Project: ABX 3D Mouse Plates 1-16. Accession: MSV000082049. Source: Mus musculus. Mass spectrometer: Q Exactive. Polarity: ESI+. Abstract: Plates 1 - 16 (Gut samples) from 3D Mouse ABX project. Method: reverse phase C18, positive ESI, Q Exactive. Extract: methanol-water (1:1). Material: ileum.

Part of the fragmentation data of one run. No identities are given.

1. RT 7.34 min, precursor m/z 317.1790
weak (0-25%): 56.9652 115.9650 107.1016 101.0742 | strong (25-100%): 317.1787

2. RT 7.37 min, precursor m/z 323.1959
weak (0-25%): 301.1453 195.1509 59.9156 62.0601 | strong (25-100%): 323.1960

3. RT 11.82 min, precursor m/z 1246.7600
weak (0-25%): 430.9164 362.9265 625.2966 620.6086 329.6535 188.9460 291.2846 | strong (25-100%): 226.9520 90.9768 158.9645

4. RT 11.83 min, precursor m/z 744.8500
weak (0-25%): 336.9281 402.1868 404.9129 303.0336 91.9260 90.9766 | strong (25-100%): 200.9526 64.9778

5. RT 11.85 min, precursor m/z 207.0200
weak (0-25%): 184.0019 165.9913 116.9720 156.9911 | strong (25-100%): 115.9643 133.9748
